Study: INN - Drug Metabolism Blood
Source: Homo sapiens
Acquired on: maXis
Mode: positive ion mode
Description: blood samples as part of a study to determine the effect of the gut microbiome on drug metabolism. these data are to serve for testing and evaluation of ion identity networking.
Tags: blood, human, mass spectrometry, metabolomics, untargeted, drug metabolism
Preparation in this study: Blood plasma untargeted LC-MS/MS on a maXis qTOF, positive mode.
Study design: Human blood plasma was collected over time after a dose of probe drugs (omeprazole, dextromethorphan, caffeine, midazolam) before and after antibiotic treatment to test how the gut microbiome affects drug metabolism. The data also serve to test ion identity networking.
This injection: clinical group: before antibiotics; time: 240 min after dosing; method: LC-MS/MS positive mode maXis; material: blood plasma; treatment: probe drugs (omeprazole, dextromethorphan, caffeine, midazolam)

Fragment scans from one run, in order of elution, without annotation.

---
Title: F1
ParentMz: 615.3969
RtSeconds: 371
ms2:
- [135.119, 189]
- [172.119, 179]
- [194.134, 179]
- [195.065, 199]
- [262.254, 209]
- [279.234, 999]
- [280.236, 291]
- [321.234, 252]
- [335.146, 369]
- [337.166, 669]
- [337.234, 887]
- [338.237, 945]
- [339.253, 441]
- [563.374, 179]
- [577.429, 257]
- [613.375, 320]
- [613.443, 795]
- [615.389, 276]

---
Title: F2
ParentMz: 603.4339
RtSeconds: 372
ms2:
- [248.127, 128]
- [257.226, 121]
- [267.133, 180]
- [302.225, 104]
- [305.146, 104]
- [320.213, 159]
- [324.205, 328]
- [325.216, 128]
- [335.155, 190]
- [335.229, 114]
- [374.317, 124]
- [549.444, 118]
- [558.497, 111]
- [567.429, 173]
- [600.469, 601]
- [601.432, 308]
- [601.478, 999]
- [603.433, 985]

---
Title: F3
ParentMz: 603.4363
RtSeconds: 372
ms2:
- [89.061, 112]
- [131.010, 97]
- [195.997, 140]
- [267.138, 229]
- [302.222, 103]
- [320.230, 235]
- [324.202, 252]
- [333.141, 112]
- [457.318, 117]
- [562.197, 94]
- [564.366, 100]
- [566.413, 97]
- [586.433, 103]
- [590.508, 92]
- [600.486, 229]
- [601.405, 126]
- [601.480, 999]
- [603.445, 936]

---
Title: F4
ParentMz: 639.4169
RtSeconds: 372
ms2:
- [139.109, 124]
- [148.935, 98]
- [255.050, 101]
- [295.158, 88]
- [307.793, 108]
- [310.837, 98]
- [324.208, 121]
- [343.221, 98]
- [359.216, 160]
- [361.229, 284]
- [367.229, 90]
- [475.828, 116]
- [567.070, 98]
- [603.441, 999]
- [604.448, 222]
- [605.443, 170]
- [619.415, 93]
- [636.358, 124]

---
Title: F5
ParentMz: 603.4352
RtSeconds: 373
ms2:
- [189.050, 60]
- [207.117, 90]
- [244.980, 62]
- [267.133, 70]
- [301.210, 66]
- [302.215, 145]
- [319.229, 120]
- [323.246, 75]
- [324.202, 292]
- [325.218, 85]
- [471.327, 60]
- [551.567, 83]
- [561.166, 60]
- [600.464, 263]
- [601.415, 158]
- [601.479, 999]
- [601.552, 68]
- [603.439, 621]

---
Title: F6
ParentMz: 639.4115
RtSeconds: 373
ms2:
- [149.097, 80]
- [153.122, 87]
- [183.048, 84]
- [266.223, 75]
- [267.133, 116]
- [279.232, 94]
- [283.270, 75]
- [322.182, 78]
- [324.205, 178]
- [505.312, 89]
- [522.359, 75]
- [601.418, 176]
- [603.437, 999]
- [604.288, 96]
- [604.439, 240]
- [605.450, 82]
- [622.584, 91]
- [637.420, 105]

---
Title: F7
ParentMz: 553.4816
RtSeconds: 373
ms2:
- [127.077, 64]
- [150.145, 59]
- [237.224, 68]
- [263.247, 96]
- [298.343, 68]
- [473.474, 59]
- [515.441, 62]
- [517.464, 77]
- [518.471, 59]
- [533.460, 69]
- [534.448, 77]
- [535.476, 90]
- [536.496, 106]
- [537.488, 67]
- [550.624, 999]
- [551.454, 80]
- [551.510, 61]
- [551.628, 387]

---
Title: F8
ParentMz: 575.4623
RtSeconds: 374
ms2:
- [135.120, 122]
- [175.155, 70]
- [189.119, 75]
- [191.037, 73]
- [221.228, 75]
- [264.245, 65]
- [279.236, 77]
- [295.229, 211]
- [301.214, 288]
- [463.315, 68]
- [523.450, 113]
- [557.475, 99]
- [559.468, 349]
- [560.473, 122]
- [572.457, 146]
- [573.452, 352]
- [573.506, 270]
- [575.466, 999]

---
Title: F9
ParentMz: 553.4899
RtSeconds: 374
ms2:
- [219.177, 53]
- [256.244, 59]
- [265.146, 58]
- [298.360, 76]
- [331.263, 59]
- [421.370, 59]
- [489.467, 310]
- [490.472, 157]
- [501.477, 62]
- [517.392, 64]
- [517.461, 410]
- [518.466, 180]
- [519.474, 55]
- [535.475, 186]
- [550.633, 999]
- [551.330, 53]
- [551.378, 193]
- [551.634, 381]

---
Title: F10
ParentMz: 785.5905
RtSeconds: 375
ms2:
- [124.088, 66]
- [184.075, 999]
- [185.077, 68]
- [663.454, 36]
- [781.558, 77]
- [782.569, 190]
- [783.570, 119]
- [785.593, 62]

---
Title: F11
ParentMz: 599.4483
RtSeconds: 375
ms2:
- [175.150, 154]
- [181.199, 167]
- [183.146, 171]
- [217.082, 171]
- [284.272, 150]
- [297.207, 163]
- [300.257, 189]
- [301.211, 999]
- [317.208, 261]
- [319.232, 180]
- [321.243, 664]
- [324.207, 184]
- [325.212, 167]
- [560.415, 180]
- [561.475, 167]
- [596.438, 154]
- [596.597, 184]
- [597.455, 797]

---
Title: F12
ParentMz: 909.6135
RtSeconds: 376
ms2:
- [124.087, 318]
- [136.047, 72]
- [146.989, 95]
- [243.934, 94]
- [247.139, 134]
- [247.168, 999]
- [248.169, 114]
- [305.983, 94]
- [306.983, 75]
- [329.256, 72]
- [359.130, 70]
- [497.113, 107]
- [575.443, 77]
- [686.442, 84]
- [743.362, 101]
- [780.567, 121]
- [781.563, 136]
- [868.280, 90]

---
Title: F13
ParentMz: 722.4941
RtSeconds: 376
ms2:
- [551.332, 36]
- [607.403, 41]
- [663.452, 147]
- [664.461, 90]
- [685.436, 999]
- [686.438, 380]

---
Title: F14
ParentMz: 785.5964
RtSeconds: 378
ms2:
- [124.083, 30]
- [184.074, 999]
- [185.077, 97]
- [781.551, 81]
- [782.570, 223]
- [783.574, 117]
- [785.586, 65]

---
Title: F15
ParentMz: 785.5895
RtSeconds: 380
ms2:
- [124.086, 34]
- [184.075, 999]
- [185.078, 81]
- [781.555, 119]
- [782.564, 356]
- [783.178, 31]
- [783.580, 136]
- [785.594, 130]

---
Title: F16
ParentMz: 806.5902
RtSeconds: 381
ms2:
- [146.981, 32]
- [184.075, 999]
- [185.077, 77]
- [804.542, 40]

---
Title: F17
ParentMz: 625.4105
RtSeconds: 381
ms2:
- [156.912, 43]
- [243.829, 41]
- [262.937, 45]
- [299.165, 44]
- [333.953, 56]
- [343.219, 225]
- [344.222, 50]
- [353.949, 59]
- [413.978, 65]
- [415.968, 58]
- [540.005, 226]
- [541.002, 44]
- [559.398, 44]
- [599.116, 40]
- [622.030, 999]
- [622.452, 42]
- [623.040, 482]
- [623.464, 187]

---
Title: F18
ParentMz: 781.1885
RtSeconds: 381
ms2:
- [125.001, 62]
- [146.984, 205]
- [184.075, 999]
- [185.078, 63]
- [240.248, 36]
- [281.052, 38]
- [355.071, 65]
- [356.072, 41]
- [371.099, 87]
- [374.106, 37]
- [446.135, 44]
- [597.491, 113]
- [598.488, 99]
- [599.492, 39]
- [663.451, 42]
- [721.480, 158]
- [722.482, 103]
- [781.189, 528]

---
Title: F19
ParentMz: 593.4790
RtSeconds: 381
ms2:
- [149.080, 47]
- [221.120, 43]
- [279.235, 57]
- [281.248, 73]
- [310.310, 173]
- [311.314, 62]
- [312.251, 44]
- [317.207, 234]
- [327.333, 116]
- [339.247, 219]
- [340.267, 83]
- [343.225, 71]
- [349.304, 42]
- [386.143, 43]
- [590.455, 46]
- [591.373, 84]
- [591.447, 71]
- [593.473, 999]

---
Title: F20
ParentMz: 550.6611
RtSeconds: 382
ms2:
- [158.964, 848]
- [208.916, 641]
- [265.214, 810]
- [270.166, 603]
- [284.811, 810]
- [296.998, 622]
- [347.287, 566]
- [364.197, 603]
- [487.446, 754]
- [490.477, 905]
- [513.405, 773]
- [517.460, 641]
- [535.473, 641]
- [547.433, 999]
- [547.494, 603]
- [548.351, 716]
- [548.417, 603]
- [548.480, 716]

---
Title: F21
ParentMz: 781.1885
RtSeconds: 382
ms2:
- [184.075, 999]
- [185.080, 72]
- [223.064, 55]
- [300.063, 56]
- [355.071, 73]
- [356.071, 91]
- [357.072, 111]
- [371.103, 167]
- [372.111, 73]
- [373.099, 102]
- [445.120, 62]
- [446.128, 64]
- [447.122, 55]
- [448.115, 54]
- [597.480, 212]
- [598.484, 107]
- [721.481, 204]
- [781.190, 719]

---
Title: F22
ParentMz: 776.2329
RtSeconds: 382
ms2:
- [184.076, 266]
- [223.063, 506]
- [266.999, 181]
- [281.052, 217]
- [285.010, 225]
- [299.065, 330]
- [355.069, 999]
- [356.079, 255]
- [357.066, 340]
- [359.034, 288]
- [371.103, 715]
- [373.099, 256]
- [429.090, 416]
- [430.089, 202]
- [445.128, 274]
- [446.128, 176]
- [637.559, 194]
- [721.477, 304]

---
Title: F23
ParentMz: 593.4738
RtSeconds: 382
ms2:
- [80.947, 42]
- [179.150, 72]
- [199.025, 50]
- [266.117, 46]
- [280.235, 60]
- [284.816, 45]
- [298.244, 100]
- [309.321, 72]
- [310.315, 119]
- [311.306, 51]
- [317.210, 133]
- [327.331, 65]
- [339.255, 105]
- [340.257, 56]
- [590.572, 50]
- [591.379, 91]
- [591.472, 95]
- [593.477, 999]

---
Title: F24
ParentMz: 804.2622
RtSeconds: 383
ms2:
- [125.001, 34]
- [184.075, 999]
- [186.073, 34]
- [190.895, 31]
- [432.092, 30]
- [621.490, 73]
- [623.505, 65]
- [643.444, 45]
- [645.449, 41]
- [746.487, 40]
- [747.462, 38]
- [748.496, 47]
- [757.530, 41]
- [800.542, 74]
- [800.699, 42]

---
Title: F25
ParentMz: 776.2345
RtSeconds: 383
ms2:
- [184.072, 373]
- [223.067, 390]
- [281.050, 282]
- [297.081, 194]
- [299.064, 238]
- [341.021, 250]
- [355.072, 500]
- [356.069, 261]
- [371.102, 999]
- [372.105, 586]
- [373.113, 207]
- [374.093, 227]
- [429.089, 672]
- [445.129, 325]
- [597.480, 413]
- [598.492, 340]
- [721.484, 519]
- [774.535, 207]

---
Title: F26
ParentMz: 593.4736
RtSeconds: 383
ms2:
- [115.076, 54]
- [175.106, 58]
- [196.867, 82]
- [295.224, 86]
- [297.243, 76]
- [309.329, 55]
- [310.314, 239]
- [311.340, 55]
- [317.203, 157]
- [319.233, 86]
- [321.244, 116]
- [327.352, 71]
- [328.337, 65]
- [339.251, 197]
- [354.394, 51]
- [591.397, 97]
- [591.445, 78]
- [593.477, 999]

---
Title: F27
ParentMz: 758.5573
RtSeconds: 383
ms2:
- [184.075, 999]
- [185.077, 68]
- [758.568, 478]

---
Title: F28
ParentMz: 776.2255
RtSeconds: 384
ms2:
- [146.982, 342]
- [184.075, 667]
- [223.070, 375]
- [225.047, 183]
- [299.063, 228]
- [341.013, 157]
- [355.075, 679]
- [356.071, 318]
- [371.102, 999]
- [373.096, 209]
- [429.095, 209]
- [445.123, 178]
- [446.115, 233]
- [503.103, 195]
- [575.500, 161]
- [597.484, 446]
- [721.482, 486]
- [722.472, 171]

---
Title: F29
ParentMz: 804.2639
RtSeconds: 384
ms2:
- [184.074, 999]
- [269.233, 32]
- [379.002, 32]
- [547.359, 39]
- [623.515, 50]
- [745.475, 85]
- [746.474, 41]
- [747.475, 34]
- [781.570, 47]
- [802.673, 56]

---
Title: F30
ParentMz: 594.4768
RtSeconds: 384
ms2:
- [81.031, 147]
- [104.109, 136]
- [161.134, 234]
- [185.894, 185]
- [225.183, 241]
- [284.825, 203]
- [309.322, 237]
- [310.307, 601]
- [317.209, 594]
- [322.250, 168]
- [327.341, 377]
- [339.245, 196]
- [343.230, 318]
- [449.029, 209]
- [455.313, 178]
- [531.998, 182]
- [592.404, 168]
- [594.485, 999]

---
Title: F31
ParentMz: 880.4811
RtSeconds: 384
ms2:
- [82.945, 143]
- [184.068, 130]
- [186.082, 130]
- [215.130, 98]
- [289.154, 98]
- [300.859, 117]
- [303.984, 114]
- [305.983, 231]
- [306.982, 156]
- [355.913, 124]
- [483.453, 133]
- [539.378, 98]
- [582.230, 111]
- [646.476, 101]
- [788.473, 114]
- [809.420, 114]
- [810.624, 228]
- [880.485, 999]

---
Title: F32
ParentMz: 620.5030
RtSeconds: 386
ms2:
- [185.971, 154]
- [266.937, 154]
- [274.930, 188]
- [323.151, 140]
- [339.254, 407]
- [343.226, 157]
- [344.238, 270]
- [393.970, 144]
- [475.994, 144]
- [477.991, 185]
- [540.006, 236]
- [541.216, 164]
- [596.286, 151]
- [603.409, 133]
- [609.539, 161]
- [617.485, 229]
- [618.483, 147]
- [620.496, 999]

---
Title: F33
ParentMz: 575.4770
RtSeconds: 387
ms2:
- [122.109, 662]
- [164.935, 372]
- [173.135, 372]
- [235.743, 407]
- [275.121, 383]
- [275.207, 453]
- [295.229, 500]
- [303.233, 999]
- [369.814, 453]
- [371.334, 453]
- [392.360, 465]
- [432.398, 395]
- [433.279, 407]
- [433.326, 650]
- [541.456, 569]
- [559.471, 441]
- [572.490, 500]
- [573.443, 801]

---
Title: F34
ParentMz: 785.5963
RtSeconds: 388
ms2:
- [146.983, 52]
- [184.075, 999]
- [185.075, 47]
- [598.486, 46]
- [722.490, 32]
- [781.552, 91]
- [782.177, 44]
- [782.577, 173]
- [783.569, 109]
- [785.590, 98]

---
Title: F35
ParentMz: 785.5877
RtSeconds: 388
ms2:
- [184.074, 999]
- [185.079, 89]
- [599.491, 37]
- [722.479, 38]
- [723.479, 32]
- [781.556, 142]
- [782.566, 188]
- [783.195, 35]
- [783.573, 109]
- [785.587, 67]

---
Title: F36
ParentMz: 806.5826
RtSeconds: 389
ms2:
- [146.982, 67]
- [184.074, 999]
- [185.079, 41]
- [237.062, 35]
- [601.521, 31]
- [602.521, 31]
- [623.485, 59]
- [747.502, 54]
- [804.544, 93]

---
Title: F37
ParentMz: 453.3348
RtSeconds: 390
ms2:
- [125.075, 81]
- [187.042, 481]
- [187.142, 83]
- [188.041, 133]
- [194.992, 98]
- [200.201, 86]
- [233.038, 88]
- [236.075, 98]
- [239.152, 116]
- [245.086, 88]
- [256.958, 93]
- [265.142, 88]
- [283.099, 86]
- [284.815, 131]
- [388.788, 98]
- [450.367, 88]
- [451.386, 146]
- [453.334, 999]

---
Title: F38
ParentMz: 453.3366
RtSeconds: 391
ms2:
- [140.000, 65]
- [155.087, 41]
- [158.965, 39]
- [171.164, 33]
- [187.038, 865]
- [188.034, 48]
- [194.057, 63]
- [195.107, 76]
- [216.118, 41]
- [216.917, 69]
- [242.842, 82]
- [325.141, 39]
- [343.259, 71]
- [343.777, 52]
- [391.339, 37]
- [437.418, 43]
- [451.214, 61]
- [453.335, 999]

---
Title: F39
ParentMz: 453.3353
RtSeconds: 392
ms2:
- [80.946, 63]
- [82.945, 49]
- [95.088, 55]
- [140.074, 86]
- [142.937, 80]
- [173.135, 74]
- [185.890, 68]
- [187.040, 944]
- [188.041, 70]
- [200.239, 63]
- [235.134, 46]
- [283.837, 68]
- [346.904, 68]
- [397.046, 59]
- [411.849, 46]
- [450.398, 68]
- [451.188, 48]
- [453.337, 999]

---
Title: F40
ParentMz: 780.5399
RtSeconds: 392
ms2:
- [124.999, 25]
- [146.985, 61]
- [184.074, 684]
- [185.080, 81]
- [504.818, 27]
- [575.498, 78]
- [576.511, 61]
- [577.521, 27]
- [597.486, 284]
- [598.447, 25]
- [598.491, 87]
- [599.526, 35]
- [637.554, 41]
- [721.403, 30]
- [721.472, 267]
- [722.483, 101]
- [723.471, 43]
- [780.548, 999]

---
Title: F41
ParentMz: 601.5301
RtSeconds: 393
ms2:
- [158.965, 87]
- [167.141, 63]
- [188.001, 59]
- [226.956, 65]
- [250.857, 74]
- [301.225, 63]
- [304.980, 61]
- [321.243, 127]
- [352.798, 63]
- [369.789, 65]
- [412.254, 125]
- [478.883, 68]
- [488.124, 89]
- [511.911, 87]
- [513.368, 57]
- [599.477, 129]
- [599.554, 65]
- [601.535, 999]

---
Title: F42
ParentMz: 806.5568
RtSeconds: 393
ms2:
- [87.101, 42]
- [146.986, 56]
- [184.075, 999]
- [185.078, 51]
- [190.904, 32]
- [306.839, 41]
- [354.088, 51]
- [438.195, 35]
- [542.713, 39]
- [543.120, 39]
- [607.965, 41]
- [609.279, 38]
- [621.500, 33]
- [635.516, 31]
- [637.526, 32]
- [780.562, 56]
- [803.631, 37]
- [804.544, 181]

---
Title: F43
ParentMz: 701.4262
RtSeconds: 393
ms2:
- [117.959, 89]
- [184.075, 274]
- [188.908, 110]
- [198.863, 80]
- [208.900, 74]
- [214.147, 91]
- [261.917, 76]
- [277.113, 72]
- [312.826, 74]
- [324.907, 70]
- [342.785, 74]
- [371.110, 131]
- [371.262, 89]
- [405.292, 82]
- [425.820, 74]
- [576.528, 93]
- [583.398, 70]
- [701.433, 999]

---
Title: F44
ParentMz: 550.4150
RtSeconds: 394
ms2:
- [97.094, 225]
- [119.085, 361]
- [157.100, 392]
- [166.074, 183]
- [170.114, 183]
- [181.099, 298]
- [185.137, 183]
- [187.145, 183]
- [216.923, 570]
- [255.226, 183]
- [267.247, 188]
- [283.261, 204]
- [298.355, 507]
- [383.322, 261]
- [428.304, 209]
- [458.367, 241]
- [491.452, 199]
- [550.419, 999]

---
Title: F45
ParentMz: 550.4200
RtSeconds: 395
ms2:
- [80.948, 145]
- [85.064, 132]
- [106.077, 161]
- [122.107, 241]
- [133.087, 135]
- [145.102, 132]
- [173.136, 218]
- [178.017, 122]
- [223.147, 129]
- [285.136, 148]
- [355.176, 125]
- [458.351, 366]
- [462.927, 125]
- [483.382, 170]
- [495.373, 132]
- [507.360, 141]
- [547.466, 141]
- [550.416, 999]

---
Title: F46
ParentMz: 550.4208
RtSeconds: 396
ms2:
- [97.100, 695]
- [120.095, 945]
- [145.102, 606]
- [147.125, 695]
- [173.137, 749]
- [175.151, 624]
- [201.157, 767]
- [206.906, 999]
- [226.166, 606]
- [242.830, 713]
- [265.208, 856]
- [279.236, 606]
- [291.866, 606]
- [298.352, 963]
- [349.275, 606]
- [458.357, 802]
- [469.321, 642]
- [536.456, 642]

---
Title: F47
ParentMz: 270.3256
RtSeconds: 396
ms2:
- [149.075, 281]
- [177.125, 333]
- [186.223, 999]
- [191.998, 291]
- [217.131, 218]
- [225.187, 468]
- [254.244, 291]

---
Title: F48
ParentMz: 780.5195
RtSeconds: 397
ms2:
- [86.094, 94]
- [146.984, 622]
- [184.076, 999]
- [263.241, 86]
- [296.878, 84]
- [342.769, 78]
- [387.293, 183]
- [465.236, 120]
- [575.505, 467]
- [576.503, 114]
- [597.359, 88]
- [597.482, 636]
- [598.494, 349]
- [599.495, 96]
- [721.474, 477]
- [722.489, 323]
- [723.480, 98]
- [724.488, 104]

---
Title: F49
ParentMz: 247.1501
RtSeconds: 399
ms2:
- [87.921, 32]
- [124.089, 999]
- [125.087, 105]
- [165.115, 51]
- [206.150, 39]
- [230.136, 31]
- [230.888, 35]

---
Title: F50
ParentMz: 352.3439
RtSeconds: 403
ms2:
- [93.036, 199]
- [101.082, 127]
- [119.093, 163]
- [147.120, 104]
- [158.965, 108]
- [175.150, 134]
- [214.081, 95]
- [217.203, 127]
- [221.116, 137]
- [226.952, 95]
- [241.117, 101]
- [245.238, 91]
- [264.140, 101]
- [284.759, 91]
- [295.115, 114]
- [311.316, 157]
- [329.328, 999]
- [330.333, 274]

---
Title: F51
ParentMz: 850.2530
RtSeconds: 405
ms2:
- [281.055, 152]
- [341.009, 178]
- [355.070, 999]
- [357.066, 165]
- [358.072, 124]
- [359.024, 167]
- [360.032, 126]
- [371.102, 829]
- [372.102, 258]
- [373.104, 134]
- [429.094, 252]
- [447.119, 131]
- [514.906, 126]
- [780.552, 410]
- [781.565, 342]
- [782.543, 142]
- [846.622, 147]
- [848.550, 427]

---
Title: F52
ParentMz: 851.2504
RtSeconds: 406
ms2:
- [223.063, 245]
- [224.066, 173]
- [281.050, 135]
- [297.078, 164]
- [299.063, 357]
- [355.072, 922]
- [357.072, 160]
- [359.023, 134]
- [371.105, 999]
- [372.106, 337]
- [373.102, 145]
- [374.081, 160]
- [429.092, 330]
- [430.086, 167]
- [445.124, 420]
- [446.117, 203]
- [780.545, 354]
- [848.544, 168]

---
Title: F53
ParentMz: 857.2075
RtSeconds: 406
ms2:
- [211.030, 54]
- [301.082, 90]
- [355.755, 57]
- [356.073, 83]
- [357.041, 47]
- [358.065, 120]
- [360.063, 57]
- [373.100, 126]
- [374.092, 96]
- [446.119, 55]
- [449.137, 58]
- [619.511, 50]
- [631.539, 52]
- [749.303, 49]
- [758.586, 55]
- [840.443, 58]
- [855.200, 999]
- [857.206, 812]

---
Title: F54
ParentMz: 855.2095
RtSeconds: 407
ms2:
- [267.002, 79]
- [297.084, 82]
- [299.062, 149]
- [300.065, 70]
- [355.073, 328]
- [356.070, 162]
- [357.074, 99]
- [359.026, 81]
- [361.025, 96]
- [371.104, 235]
- [372.099, 142]
- [373.098, 221]
- [429.099, 91]
- [445.126, 127]
- [446.121, 132]
- [447.120, 113]
- [818.204, 77]
- [855.212, 999]

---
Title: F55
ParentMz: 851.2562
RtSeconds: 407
ms2:
- [146.983, 269]
- [225.042, 324]
- [266.995, 392]
- [281.052, 541]
- [285.015, 298]
- [299.063, 285]
- [341.019, 256]
- [355.073, 694]
- [356.072, 263]
- [357.066, 279]
- [371.100, 999]
- [372.103, 438]
- [429.091, 389]
- [445.120, 487]
- [447.123, 363]
- [780.547, 460]
- [781.560, 496]
- [851.266, 289]

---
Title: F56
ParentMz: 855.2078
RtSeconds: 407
ms2:
- [221.086, 77]
- [223.065, 145]
- [299.058, 86]
- [301.060, 82]
- [355.072, 331]
- [356.074, 262]
- [357.070, 124]
- [358.073, 104]
- [371.103, 208]
- [372.109, 181]
- [373.103, 232]
- [417.042, 91]
- [429.088, 102]
- [430.090, 157]
- [446.117, 89]
- [447.108, 107]
- [448.130, 117]
- [855.207, 999]

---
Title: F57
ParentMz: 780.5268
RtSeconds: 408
ms2:
- [146.982, 416]
- [165.091, 89]
- [184.076, 999]
- [201.159, 71]
- [359.265, 83]
- [369.355, 71]
- [435.222, 73]
- [461.258, 71]
- [466.255, 71]
- [503.329, 79]
- [525.289, 73]
- [575.500, 306]
- [597.489, 454]
- [598.483, 244]
- [599.495, 148]
- [614.439, 73]
- [721.475, 666]
- [723.520, 125]

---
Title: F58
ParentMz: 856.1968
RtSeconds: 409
ms2:
- [80.949, 469]
- [132.990, 560]
- [198.994, 545]
- [281.974, 651]
- [283.046, 454]
- [343.247, 681]
- [355.067, 484]
- [357.075, 999]
- [418.099, 500]
- [427.994, 606]
- [460.743, 530]
- [502.335, 515]
- [518.825, 621]
- [564.206, 469]
- [572.491, 500]
- [682.429, 454]
- [805.344, 575]
- [844.925, 590]

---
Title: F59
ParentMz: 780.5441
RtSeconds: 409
ms2:
- [86.098, 79]
- [146.982, 193]
- [184.075, 452]
- [308.813, 52]
- [340.781, 54]
- [465.241, 57]
- [466.236, 49]
- [478.327, 64]
- [524.320, 59]
- [575.508, 86]
- [576.506, 122]
- [597.482, 440]
- [598.484, 108]
- [721.479, 373]
- [721.535, 55]
- [722.485, 233]
- [723.487, 104]
- [780.550, 999]

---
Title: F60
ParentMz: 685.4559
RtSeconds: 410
ms2:
- [80.945, 791]
- [254.248, 376]
- [256.960, 480]
- [332.955, 402]
- [346.042, 415]
- [346.127, 376]
- [375.089, 532]
- [446.967, 415]
- [509.853, 363]
- [520.867, 324]
- [539.475, 350]
- [547.456, 389]
- [555.443, 376]
- [595.539, 350]
- [655.486, 337]
- [665.451, 519]
- [682.484, 376]
- [683.434, 999]

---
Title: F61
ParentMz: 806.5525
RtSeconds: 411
ms2:
- [146.987, 117]
- [184.074, 999]
- [185.078, 84]
- [216.932, 93]
- [304.869, 84]
- [351.880, 89]
- [447.277, 103]
- [511.406, 84]
- [518.988, 101]
- [559.490, 101]
- [623.494, 96]
- [745.473, 101]
- [747.491, 196]
- [747.522, 271]
- [748.532, 113]
- [751.557, 91]
- [752.511, 113]
- [804.568, 216]

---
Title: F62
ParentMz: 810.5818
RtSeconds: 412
ms2:
- [125.000, 90]
- [184.073, 999]
- [186.076, 107]
- [188.907, 90]
- [229.069, 87]
- [295.888, 87]
- [465.247, 87]
- [486.696, 93]
- [602.516, 174]
- [605.541, 104]
- [611.483, 143]
- [624.505, 168]
- [681.385, 95]
- [745.315, 126]
- [749.534, 93]
- [806.576, 292]
- [807.569, 668]
- [808.576, 713]

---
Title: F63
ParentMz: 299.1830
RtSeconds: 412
ms2:
- [129.990, 127]
- [184.888, 86]
- [186.216, 124]
- [193.159, 79]
- [253.188, 101]
- [255.912, 89]
- [299.182, 999]

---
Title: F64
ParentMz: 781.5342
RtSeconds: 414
ms2:
- [86.098, 71]
- [146.982, 365]
- [148.995, 91]
- [165.097, 65]
- [184.073, 999]
- [185.076, 162]
- [247.170, 99]
- [385.164, 85]
- [465.239, 154]
- [575.502, 290]
- [597.484, 650]
- [598.491, 274]
- [666.512, 63]
- [721.395, 63]
- [721.476, 600]
- [722.489, 259]
- [723.485, 172]
- [778.504, 71]

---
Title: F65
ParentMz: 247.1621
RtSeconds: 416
ms2:
- [80.946, 72]
- [124.088, 999]
- [125.092, 118]
- [148.087, 106]
- [206.146, 57]

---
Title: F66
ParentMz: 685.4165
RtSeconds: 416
ms2:
- [80.945, 353]
- [90.975, 341]
- [132.984, 353]
- [185.971, 353]
- [247.093, 426]
- [284.994, 366]
- [343.190, 475]
- [373.350, 366]
- [399.215, 390]
- [410.760, 463]
- [419.999, 353]
- [497.263, 341]
- [565.121, 390]
- [568.454, 439]
- [632.449, 378]
- [682.875, 378]
- [683.440, 999]
- [683.484, 414]

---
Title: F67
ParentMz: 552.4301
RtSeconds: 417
ms2:
- [122.111, 38]
- [213.025, 41]
- [216.926, 54]
- [249.171, 33]
- [259.957, 36]
- [303.915, 33]
- [309.172, 38]
- [313.177, 31]
- [385.918, 38]
- [460.388, 31]
- [550.630, 999]
- [552.429, 121]

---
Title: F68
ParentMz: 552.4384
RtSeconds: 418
ms2:
- [144.097, 31]
- [147.119, 49]
- [217.013, 32]
- [281.265, 35]
- [296.220, 37]
- [394.065, 32]
- [445.351, 33]
- [460.376, 54]
- [550.551, 34]
- [550.630, 999]
- [552.434, 67]

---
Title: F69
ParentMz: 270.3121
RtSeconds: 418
ms2:
- [127.056, 943]
- [132.986, 444]
- [149.083, 832]
- [167.902, 444]
- [186.224, 666]
- [189.116, 999]
- [213.120, 832]

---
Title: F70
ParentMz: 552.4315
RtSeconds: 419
ms2:
- [80.947, 37]
- [123.117, 55]
- [216.925, 48]
- [216.956, 46]
- [550.632, 999]

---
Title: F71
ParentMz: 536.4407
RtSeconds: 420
ms2:
- [90.978, 128]
- [155.090, 138]
- [161.132, 176]
- [177.163, 290]
- [198.865, 180]
- [204.189, 187]
- [210.895, 128]
- [223.067, 121]
- [229.195, 124]
- [237.168, 118]
- [250.171, 128]
- [267.215, 131]
- [281.226, 218]
- [282.282, 218]
- [444.374, 439]
- [445.382, 335]
- [457.390, 149]
- [536.441, 999]

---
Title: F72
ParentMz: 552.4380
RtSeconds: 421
ms2:
- [80.950, 50]
- [94.082, 40]
- [133.085, 30]
- [190.908, 32]
- [197.142, 35]
- [201.174, 34]
- [237.167, 30]
- [253.199, 37]
- [298.358, 34]
- [322.266, 32]
- [331.172, 34]
- [362.245, 30]
- [385.223, 30]
- [483.405, 33]
- [550.631, 999]
- [552.438, 141]

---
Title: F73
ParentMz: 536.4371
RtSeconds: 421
ms2:
- [120.095, 182]
- [131.085, 136]
- [137.130, 151]
- [161.135, 130]
- [173.135, 130]
- [219.120, 130]
- [230.091, 130]
- [253.197, 182]
- [282.276, 212]
- [291.215, 224]
- [299.318, 154]
- [367.787, 133]
- [444.379, 999]
- [445.385, 230]
- [471.530, 136]
- [498.302, 145]
- [533.497, 151]
- [536.445, 784]

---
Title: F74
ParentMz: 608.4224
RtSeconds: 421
ms2:
- [204.023, 73]
- [210.817, 84]
- [251.141, 79]
- [265.094, 76]
- [283.273, 105]
- [284.915, 70]
- [285.732, 79]
- [294.890, 70]
- [352.794, 105]
- [379.971, 87]
- [437.891, 87]
- [451.077, 99]
- [492.917, 73]
- [510.754, 114]
- [605.444, 227]
- [605.500, 76]
- [605.944, 76]
- [608.424, 999]
